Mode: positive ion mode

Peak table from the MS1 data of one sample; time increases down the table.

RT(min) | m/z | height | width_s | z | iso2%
0.10 | 298.086 | 1.1e1 | 9 | - | -
0.10 | 391.782 | 6.1e0 | 5 | - | -
0.14 | 541.681 | 5.1e0 | 7 | - | -
0.15 | 100.955 | 1.0e1 | 6 | - | -
0.15 | 688.563 | 3.0e0 | 11 | - | -
0.17 | 155.971 | 1.4e1 | 14 | - | -
0.19 | 100.425 | 3.5e0 | 4 | - | -
0.20 | 223.986 | 1.0e1 | 6 | - | -
0.20 | 299.068 | 9.2e0 | 4 | - | -
0.20 | 252.859 | 6.1e0 | 12 | - | -
0.22 | 378.835 | 1.3e1 | 6 | - | -
0.22 | 156.964 | 8.5e0 | 8 | - | -
0.24 | 447.763 | 6.1e0 | 9 | - | -
0.24 | 305.851 | 5.1e0 | 10 | - | -
0.26 | 183.966 | 6.1e0 | 12 | - | -
0.27 | 303.865 | 1.4e1 | 8 | - | -
0.27 | 108.958 | 1.2e1 | 8 | - | -
0.27 | 101.010 | 7.1e0 | 13 | - | -
0.29 | 119.962 | 7.6e0 | 9 | - | -
0.29 | 128.026 | 7.1e0 | 8 | - | -
0.29 | 286.849 | 6.1e0 | 9 | - | -
0.29 | 544.701 | 4.1e0 | 10 | - | -
0.31 | 112.957 | 1.9e1 | 14 | - | -
0.31 | 195.907 | 1.1e1 | 6 | - | -
0.31 | 257.852 | 8.1e0 | 8 | - | -
0.32 | 223.062 | 2.2e1 | 5 | - | -
0.32 | 384.845 | 1.9e1 | 11 | - | -
0.32 | 382.837 | 1.3e1 | 6 | - | -
0.32 | 411.773 | 9.1e0 | 5 | - | -
0.32 | 391.277 | 6.1e0 | 10 | - | -
0.32 | 340.806 | 6.1e0 | 10 | - | -
0.34 | 402.746 | 1.1e1 | 8 | - | -
0.34 | 153.956 | 8.1e0 | 16 | - | -
0.34 | 106.906 | 5.1e0 | 9 | - | -
0.36 | 221.084 | 1.2e1 | 17 | - | -
0.36 | 546.664 | 7.1e0 | 7 | - | -
0.37 | 379.838 | 1.1e1 | 10 | - | -
0.39 | 110.974 | 1.3e1 | 11 | - | -
0.41 | 385.845 | 1.1e1 | 5 | - | -
0.41 | 211.425 | 9.1e0 | 9 | - | -
0.41 | 124.957 | 9.1e0 | 24 | - | -
0.43 | 100.964 | 1.7e1 | 30 | - | -
0.43 | 339.816 | 1.2e1 | 13 | - | -
0.43 | 386.832 | 1.0e1 | 10 | - | -
0.44 | 112.956 | 1.9e1 | 15 | - | -
0.44 | 178.991 | 1.3e1 | 15 | - | -
0.44 | 108.962 | 1.2e1 | 17 | - | -
0.44 | 155.967 | 9.1e0 | 17 | - | -
0.44 | 332.841 | 8.1e0 | 8 | - | -
0.46 | 410.770 | 1.4e1 | 12 | - | -
0.46 | 128.036 | 9.1e0 | 7 | - | -
0.46 | 119.972 | 7.8e0 | 4 | - | -
0.46 | 275.865 | 5.1e0 | 8 | - | -
0.46 | 502.740 | 4.1e0 | 8 | - | -
0.48 | 298.083 | 1.5e1 | 9 | - | -
0.48 | 298.858 | 1.3e1 | 7 | - | -
0.49 | 133.976 | 1.0e1 | 16 | - | -
0.49 | 291.828 | 7.1e0 | 8 | - | -
0.51 | 103.963 | 2.3e1 | 14 | - | -
0.51 | 282.056 | 1.3e1 | 6 | - | -
0.51 | 119.954 | 5.9e0 | 13 | - | -
0.53 | 185.983 | 2.3e1 | 4 | - | -
0.53 | 384.841 | 1.6e1 | 10 | - | -
0.53 | 116.947 | 1.0e1 | 5 | - | -
0.54 | 187.983 | 1.3e1 | 7 | - | -
0.54 | 117.932 | 1.1e1 | 11 | - | -
0.54 | 354.836 | 6.1e0 | 7 | - | -
0.56 | 158.004 | 1.1e1 | 6 | - | -
0.56 | 431.741 | 5.1e0 | 6 | - | -
0.58 | 223.062 | 1.9e1 | 12 | - | -
0.58 | 604.665 | 6.1e0 | 10 | - | -
0.58 | 101.090 | 6.1e0 | 10 | - | -
0.60 | 250.864 | 1.1e1 | 7 | - | -
0.60 | 221.080 | 1.1e1 | 7 | - | -
0.60 | 272.883 | 1.0e1 | 7 | - | -
0.61 | 128.033 | 1.1e1 | 4 | - | -
0.61 | 253.856 | 9.1e0 | 6 | - | -
0.61 | 153.127 | 8.1e0 | 6 | - | -
0.61 | 101.508 | 6.5e0 | 9 | - | -
0.63 | 113.963 | 2.4e1 | 12 | - | -
0.63 | 102.963 | 1.4e1 | 7 | - | -
0.65 | 100.957 | 1.8e1 | 9 | - | -
0.65 | 378.838 | 1.0e1 | 6 | - | -
0.65 | 135.969 | 6.1e0 | 7 | - | -
0.66 | 116.952 | 1.9e1 | 6 | - | -
0.68 | 201.004 | 9.1e0 | 3 | - | -
0.95 | 203.970 | 1.4e1 | 6 | - | -
0.97 | 129.020 | 1.6e1 | 14 | - | -
1.02 | 645.933 | 2.4e1 | 9 | - | -
1.04 | 250.965 | 2.5e1 | 7 | - | -
1.04 | 235.964 | 1.8e1 | 11 | - | -
1.04 | 613.976 | 1.7e1 | 10 | - | -
1.05 | 154.000 | 2.4e1 | 10 | - | -
1.05 | 128.953 | 2.0e1 | 15 | - | -
1.05 | 385.976 | 1.7e1 | 5 | - | -
1.05 | 125.987 | 1.5e1 | 7 | - | -
1.07 | 482.101 | 1.4e1 | 15 | - | -
1.07 | 218.981 | 1.2e1 | 10 | - | -
1.07 | 598.872 | 8.8e0 | 8 | - | -
1.09 | 460.017 | 1.7e1 | 10 | - | -
